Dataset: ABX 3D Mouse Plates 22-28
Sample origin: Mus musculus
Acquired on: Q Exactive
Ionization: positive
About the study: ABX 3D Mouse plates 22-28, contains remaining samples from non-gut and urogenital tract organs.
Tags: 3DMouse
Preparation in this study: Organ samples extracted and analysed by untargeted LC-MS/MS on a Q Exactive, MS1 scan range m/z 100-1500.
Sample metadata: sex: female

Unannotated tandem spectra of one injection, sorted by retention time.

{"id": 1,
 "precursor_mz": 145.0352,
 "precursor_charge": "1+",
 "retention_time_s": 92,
 "peaks": [[62.929, 43], [84.960, 120], [97.008, 68], [104.009, 50], [121.966, 171], [122.019, 999], [126.955, 60]]}

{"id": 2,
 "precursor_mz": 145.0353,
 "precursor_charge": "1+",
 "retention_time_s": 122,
 "peaks": [[84.960, 106], [97.008, 43], [104.008, 45], [121.966, 146], [122.019, 999], [126.955, 56]]}

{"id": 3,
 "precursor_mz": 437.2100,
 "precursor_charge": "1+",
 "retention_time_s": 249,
 "peaks": [[89.060, 150], [133.086, 95], [148.839, 80], [176.168, 75], [217.866, 82], [217.927, 73], [260.310, 93], [297.130, 114], [437.213, 999]]}

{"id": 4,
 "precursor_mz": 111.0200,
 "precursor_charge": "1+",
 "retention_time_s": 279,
 "peaks": [[70.942, 72], [70.958, 84], [78.999, 33], [87.004, 113], [88.004, 999], [89.002, 261], [97.010, 346], [98.007, 83]]}

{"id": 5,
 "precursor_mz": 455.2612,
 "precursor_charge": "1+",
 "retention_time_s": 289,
 "peaks": [[91.054, 179], [105.070, 313], [133.101, 486], [395.168, 279], [455.262, 999]]}

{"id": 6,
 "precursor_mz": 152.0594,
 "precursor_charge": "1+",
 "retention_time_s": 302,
 "peaks": [[70.942, 531], [70.958, 999], [88.004, 181], [88.952, 202], [88.969, 263], [111.968, 963], [111.984, 440], [129.979, 314], [146.974, 212], [152.057, 452]]}

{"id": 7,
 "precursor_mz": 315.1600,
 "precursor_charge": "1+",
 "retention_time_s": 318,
 "peaks": [[115.964, 355], [133.975, 82], [230.182, 68], [268.912, 79], [315.156, 999]]}

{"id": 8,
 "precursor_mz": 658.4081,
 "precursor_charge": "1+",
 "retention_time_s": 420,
 "peaks": [[86.097, 241], [125.000, 63], [184.073, 999], [330.360, 59], [391.753, 53], [431.517, 56], [475.340, 107], [615.461, 76]]}

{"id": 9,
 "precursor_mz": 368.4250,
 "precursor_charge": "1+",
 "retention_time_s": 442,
 "peaks": [[61.257, 27], [66.352, 26], [68.705, 33], [85.093, 30], [104.188, 32], [110.711, 33], [111.275, 36], [157.797, 31], [324.326, 190], [368.425, 999]]}

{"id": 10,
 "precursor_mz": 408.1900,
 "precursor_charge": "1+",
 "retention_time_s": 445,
 "peaks": [[113.000, 185], [169.026, 472], [331.135, 59], [333.152, 154], [334.167, 217], [335.166, 999], [335.208, 37], [336.168, 47]]}

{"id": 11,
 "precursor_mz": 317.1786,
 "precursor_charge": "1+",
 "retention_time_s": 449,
 "peaks": [[56.965, 31], [91.054, 44], [110.926, 39], [131.085, 42], [136.942, 34], [153.862, 35], [309.784, 39], [317.178, 999]]}

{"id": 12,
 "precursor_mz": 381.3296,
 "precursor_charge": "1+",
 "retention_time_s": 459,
 "peaks": [[60.016, 50], [81.070, 78], [109.101, 69], [129.048, 139], [145.042, 144], [216.986, 67], [340.359, 71], [355.241, 66], [381.330, 999]]}

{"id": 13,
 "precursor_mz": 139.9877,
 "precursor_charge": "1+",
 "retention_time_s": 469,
 "peaks": [[57.935, 168], [74.097, 93], [98.961, 100], [116.972, 999], [139.988, 56]]}

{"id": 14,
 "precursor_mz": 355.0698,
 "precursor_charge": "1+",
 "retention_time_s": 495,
 "peaks": [[61.011, 140], [73.047, 551], [77.006, 145], [91.057, 999], [93.037, 176], [95.016, 210], [117.073, 171], [131.089, 150], [285.009, 605], [355.070, 378]]}

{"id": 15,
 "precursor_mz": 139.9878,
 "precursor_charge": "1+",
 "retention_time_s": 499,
 "peaks": [[57.935, 179], [74.097, 164], [98.961, 99], [116.972, 999], [139.988, 56]]}

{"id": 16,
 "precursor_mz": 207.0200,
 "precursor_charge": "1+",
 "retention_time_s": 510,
 "peaks": [[115.964, 999], [116.972, 40], [133.975, 212], [156.991, 33], [165.991, 76], [184.002, 105]]}

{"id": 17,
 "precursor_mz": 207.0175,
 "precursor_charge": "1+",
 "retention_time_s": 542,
 "peaks": [[115.964, 999], [116.972, 51], [133.975, 218], [156.991, 40], [165.114, 32], [165.991, 59], [184.001, 109]]}

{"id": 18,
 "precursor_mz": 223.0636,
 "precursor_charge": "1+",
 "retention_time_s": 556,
 "peaks": [[64.888, 173], [112.878, 192], [137.964, 229], [155.975, 999], [164.082, 408], [177.956, 267], [200.973, 433]]}

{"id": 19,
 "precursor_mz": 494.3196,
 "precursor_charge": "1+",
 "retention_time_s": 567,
 "peaks": [[57.070, 350], [58.935, 40], [63.054, 48], [86.122, 41], [253.042, 844], [309.104, 547], [365.168, 999], [413.890, 51], [421.230, 278]]}

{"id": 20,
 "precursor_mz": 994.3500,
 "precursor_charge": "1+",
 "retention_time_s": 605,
 "peaks": [[73.047, 874], [91.057, 999], [167.056, 267], [225.043, 287], [283.030, 326], [285.009, 443], [299.061, 417], [355.070, 613], [359.029, 370], [425.149, 259]]}

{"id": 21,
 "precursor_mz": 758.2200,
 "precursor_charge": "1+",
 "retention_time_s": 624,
 "peaks": [[73.047, 387], [91.057, 444], [149.045, 381], [167.056, 437], [225.043, 429], [239.094, 377], [281.051, 134], [299.062, 999], [300.063, 214], [359.029, 333]]}

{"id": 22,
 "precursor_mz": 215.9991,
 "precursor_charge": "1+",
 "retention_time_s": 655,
 "peaks": [[87.977, 999], [88.976, 46], [173.988, 437]]}

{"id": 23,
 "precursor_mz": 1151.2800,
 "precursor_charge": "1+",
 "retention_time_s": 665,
 "peaks": [[73.047, 607], [91.057, 999], [285.010, 215], [287.007, 206], [299.061, 282], [300.061, 187], [301.059, 197], [355.070, 289], [356.070, 194], [357.068, 252]]}

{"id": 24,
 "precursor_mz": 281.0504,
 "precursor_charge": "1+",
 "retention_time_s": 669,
 "peaks": [[91.057, 238], [91.107, 188], [217.055, 268], [281.050, 999]]}

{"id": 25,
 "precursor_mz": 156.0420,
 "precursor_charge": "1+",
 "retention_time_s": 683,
 "peaks": [[74.097, 146], [74.938, 65], [114.091, 108], [115.964, 315], [156.042, 999]]}

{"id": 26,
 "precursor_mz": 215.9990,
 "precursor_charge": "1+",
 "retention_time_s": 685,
 "peaks": [[87.977, 999], [149.172, 37], [173.988, 358]]}

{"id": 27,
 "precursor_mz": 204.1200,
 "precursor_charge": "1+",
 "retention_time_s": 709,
 "peaks": [[71.941, 35], [72.937, 66], [112.967, 269], [113.964, 999], [122.071, 56], [130.977, 54], [131.974, 327], [154.990, 113], [163.098, 50], [187.098, 39]]}
